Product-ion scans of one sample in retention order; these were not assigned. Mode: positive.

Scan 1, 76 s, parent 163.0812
84.9582 41
97.9581 47
113.0381 51
117.0889 71
131.9818 50
134.0576 61
144.0265 53
148.9871 100
153.0300 54
154.0736 51

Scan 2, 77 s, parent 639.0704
316.8498 23
334.8604 26
350.8765 15
370.8863 34
388.8940 27
406.9962 13
408.9872 24
504.9762 100
505.9835 13
506.9771 22

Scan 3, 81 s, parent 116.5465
87.0307 46
96.0320 58
105.0367 89
114.0442 100
115.0076 53
115.0438 17

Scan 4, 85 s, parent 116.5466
87.0284 13
93.0479 4
96.0331 42
101.1019 3
105.0383 85
114.0461 100
115.0070 46

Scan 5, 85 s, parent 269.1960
101.0609 8
117.0916 72
135.1012 100
135.1287 4
136.1057 6
151.0976 4
164.0994 5
216.9412 4
234.9530 7
252.9603 9

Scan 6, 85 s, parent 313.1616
197.0738 8
217.1052 10
235.1100 15
242.9171 6
276.9081 13
293.1562 100
294.1558 21
294.9224 20
311.1154 13
313.1602 9

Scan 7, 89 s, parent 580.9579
350.8705 51
388.9799 51
406.9922 54
410.8382 74
428.8573 92
446.8598 57
447.8751 50
454.8198 45
484.9747 65
562.9611 100

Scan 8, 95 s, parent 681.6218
154.0753 100
157.0941 14
173.0532 12
191.0599 18
307.1437 15
308.1457 12
547.5392 69
548.0320 22
570.9552 12
614.5671 14

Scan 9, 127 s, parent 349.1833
178.9936 3
197.0031 4
215.0172 4
237.0335 3
255.0530 11
273.0583 6
274.9813 3
333.0274 11
347.1645 21
349.1849 100

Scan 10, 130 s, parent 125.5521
89.9612 24
93.0233 26
97.0066 71
99.0046 19
105.0384 46
106.9914 23
114.0447 100
117.0449 34
120.9813 56
122.8367 33

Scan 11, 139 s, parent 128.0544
81.8803 3
92.8958 3
96.0309 18
96.0502 14
105.0385 100
114.0010 14
114.0454 83
115.0062 53
117.0484 48
117.0868 14

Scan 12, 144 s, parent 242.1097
145.0177 2
176.0679 3
189.0414 3
198.0854 3
213.0636 2
220.0951 13
223.0470 3
225.0657 2
233.0647 3
242.1096 100

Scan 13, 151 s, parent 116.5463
84.9596 10
87.0255 4
95.0342 11
96.0345 19
105.0382 100
114.0446 73
115.0437 7

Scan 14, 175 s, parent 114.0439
105.0393 100
105.6003 5
106.7393 5
112.4860 5
114.0435 80

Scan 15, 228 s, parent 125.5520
84.9593 42
99.0047 50
105.0349 72
114.0414 100
120.9781 61

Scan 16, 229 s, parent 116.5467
84.9623 25
96.9941 16
97.9951 30
105.0392 100
114.0429 92
115.0075 52

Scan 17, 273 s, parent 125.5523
84.9581 81
88.9488 68
89.9637 55
107.9842 58
114.0448 100
115.0095 26
115.9833 19

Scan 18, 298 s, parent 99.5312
79.0179 100
80.9918 17
88.0216 52
91.0210 10
97.0299 88

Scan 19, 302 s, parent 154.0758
88.9208 5
133.0242 19
133.9779 39
135.0491 28
142.9816 34
154.0740 100

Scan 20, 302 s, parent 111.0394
79.0169 56
88.0224 69
96.0124 26
97.0276 100
100.0389 21
109.0410 32
111.0369 6

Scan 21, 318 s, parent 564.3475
103.0757 10
117.0896 3
147.1021 6
161.1167 4
527.9163 3
561.3392 6
561.8637 7
562.3433 4
562.3795 3
564.3507 100

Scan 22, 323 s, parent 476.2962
89.0640 13
103.0774 19
296.2146 17
426.8485 13
433.2659 13
442.8193 13
444.8230 15
446.8504 12
470.1821 12
476.2940 100

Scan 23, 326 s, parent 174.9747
156.9654 80
157.0810 16
158.9720 100
165.9800 67
172.9987 42

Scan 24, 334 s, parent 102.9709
84.9583 100
88.0225 79
97.0283 34
102.9711 57

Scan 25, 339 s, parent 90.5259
79.0182 69
79.0707 33
80.0332 24
88.0236 100

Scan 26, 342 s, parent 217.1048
111.1257 4
133.0213 4
136.0566 3
149.0082 4
157.1229 3
174.9781 4
181.9940 3
191.0583 3
215.0215 4
217.1053 100

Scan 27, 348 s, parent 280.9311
196.9193 50
211.9582 100
221.9218 53
222.8860 35
223.1007 34
234.9328 35
249.9435 36
251.9116 39
269.9156 33
273.9351 33

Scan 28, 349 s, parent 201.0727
136.0180 52
143.9667 7
173.2179 7
201.0747 100

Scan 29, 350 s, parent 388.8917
272.9265 37
292.9063 46
299.9037 62
334.8630 46
338.0784 39
358.9382 37
369.3755 70
370.8888 82
387.2045 44
388.8901 100

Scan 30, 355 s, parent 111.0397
81.5179 22
86.2252 4
96.6308 4
99.5326 100
108.5381 29

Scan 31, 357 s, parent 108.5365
90.5254 62
91.5282 26
96.0065 26
97.5129 24
98.5119 100
99.5291 26
108.5333 11

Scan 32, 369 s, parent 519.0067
89.0571 65
133.0854 100
177.1124 41
199.1609 37
207.0562 91
233.0643 68
278.1010 44
303.2307 52
507.2708 42
507.5013 67

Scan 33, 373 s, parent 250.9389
158.9306 33
173.1342 30
176.9105 39
194.9131 36
207.0558 42
214.9169 36
215.9199 30
216.9404 30
234.9519 100
250.9358 37

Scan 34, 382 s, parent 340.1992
146.0582 14
182.0690 15
237.0608 15
256.2424 12
258.9080 13
310.9147 14
320.9062 14
329.8820 12
338.2010 23
340.1999 100

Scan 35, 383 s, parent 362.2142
157.0876 19
182.0694 18
232.0533 17
262.9047 22
274.0381 18
279.9283 16
331.8932 16
340.9038 16
360.2196 25
362.2140 100

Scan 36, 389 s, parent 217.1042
115.9233 2
158.9715 14
173.0495 5
173.9671 10
182.9355 8
191.0575 5
194.8584 2
217.1078 100

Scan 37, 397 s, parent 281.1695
157.9217 6
176.0727 14
177.0764 6
201.0394 6
203.9162 6
237.0607 7
256.2309 9
261.0326 6
263.0817 16
281.1701 100

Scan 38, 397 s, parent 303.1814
124.0393 10
198.0818 13
208.0751 7
211.0643 9
237.1388 8
251.0755 6
255.2300 16
293.0927 6
295.9455 6
303.1820 100

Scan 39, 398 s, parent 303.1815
95.0866 9
107.0839 8
109.0984 9
148.0576 11
167.0641 18
198.0847 23
255.2305 41
263.0763 24
287.0930 9
303.1823 100

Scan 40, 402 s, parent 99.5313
79.0176 87
88.0223 100
91.0359 3
97.0278 46

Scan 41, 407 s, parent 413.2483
175.0354 8
189.0442 6
190.0706 12
231.0585 6
241.0978 16
245.0759 7
314.8352 7
321.0143 8
360.7159 11
413.2504 100

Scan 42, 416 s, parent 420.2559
160.0549 8
189.0429 6
204.0833 9
248.1073 10
263.0811 4
283.2635 24
301.1343 9
308.1200 5
398.2503 8
420.2562 100

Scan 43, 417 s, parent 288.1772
169.0607 57
169.0870 20
175.0275 14
233.0752 10
237.0586 11
247.1209 14
248.0547 9
268.2735 14
283.2651 13
288.1767 100

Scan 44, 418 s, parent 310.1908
138.0406 3
160.0575 9
169.0620 7
191.0760 22
193.0357 4
218.0958 4
219.0530 8
283.2588 11
284.2609 3
310.1905 100

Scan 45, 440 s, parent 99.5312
79.0169 100
88.0228 10
97.0294 84

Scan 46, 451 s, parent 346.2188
160.0572 11
182.0708 6
204.0810 8
213.0883 16
219.0550 4
237.0666 5
293.0892 6
293.1868 4
311.2927 16
346.2195 100

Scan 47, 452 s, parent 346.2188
182.0678 7
204.0867 6
213.0896 32
219.0524 6
245.0721 4
249.0655 4
293.0894 5
311.2917 17
337.1204 5
346.2187 100

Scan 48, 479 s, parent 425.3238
171.0517 6
179.0025 6
199.0017 4
240.9202 5
341.2014 4
360.8510 5
377.2220 6
423.3065 100
423.3980 5
423.4353 3

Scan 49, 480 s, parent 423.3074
163.0278 10
169.0484 11
171.0260 9
189.0101 28
203.0246 16
377.2136 21
395.2297 21
396.2205 9
398.2455 10
423.3073 100

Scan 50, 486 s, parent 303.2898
131.1093 48
146.0937 21
162.9085 46
247.2225 19
249.0261 22
267.2625 25
285.2764 100
285.3054 41
286.2769 35
303.2876 86

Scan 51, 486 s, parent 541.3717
205.0156 14
231.0782 27
311.2921 29
406.2729 14
423.3112 22
500.1680 13
538.3099 26
538.7892 24
539.3908 100
541.3713 83

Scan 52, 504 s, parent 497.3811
157.0826 13
262.8583 2
285.8087 2
303.8234 2
344.8542 2
360.9635 3
495.3570 6
495.4270 2
495.7699 2
497.3796 100

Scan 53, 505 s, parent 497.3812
184.8848 3
190.9668 5
240.9090 2
364.8496 2
420.8361 2
457.2554 3
462.7860 4
481.2749 3
495.3609 49
497.3815 100

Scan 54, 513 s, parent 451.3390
114.0948 10
171.0069 8
190.9062 10
246.0828 7
329.1758 7
367.2206 7
427.1487 8
430.7388 7
449.3510 13
451.3438 100

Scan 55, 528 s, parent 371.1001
93.0565 23
158.9607 19
267.0011 27
268.9773 20
285.0056 28
299.0315 17
299.0574 35
355.0714 100
356.0778 18
357.0649 23

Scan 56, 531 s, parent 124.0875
91.8714 1
124.0876 100

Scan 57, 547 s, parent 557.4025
240.9242 3
311.2893 5
374.0509 3
380.8611 3
382.8357 4
420.7861 4
423.7915 3
554.3793 6
555.3769 4
557.3992 100

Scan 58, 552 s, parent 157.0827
81.8502 3
84.8580 3
95.0979 12
108.5338 3
114.3610 3
116.8327 3
134.5085 3
157.0849 100

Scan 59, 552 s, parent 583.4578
175.1013 18
241.2094 17
282.2868 21
396.8213 16
489.8188 16
522.8019 20
536.9987 23
580.8871 21
581.4411 68
583.4613 100

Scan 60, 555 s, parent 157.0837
90.9777 32
90.9926 34
101.1079 20
157.0872 100

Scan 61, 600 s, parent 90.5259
78.9460 3
79.0171 52
88.0229 100

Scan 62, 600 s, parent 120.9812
84.9597 100
84.9987 1
102.9701 54
103.9732 2
120.9812 39

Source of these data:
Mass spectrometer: maXis
Preparation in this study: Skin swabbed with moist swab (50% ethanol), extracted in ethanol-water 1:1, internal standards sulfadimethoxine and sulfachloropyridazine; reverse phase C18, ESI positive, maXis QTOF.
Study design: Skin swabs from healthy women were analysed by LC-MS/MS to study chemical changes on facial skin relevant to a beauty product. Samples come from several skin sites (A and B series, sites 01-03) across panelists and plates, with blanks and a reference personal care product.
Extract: ethanol-water 1:1
Run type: standard
Method: C18 reverse phase, ESI positive, maXis
Title: Shiseido skin samples
MassIVE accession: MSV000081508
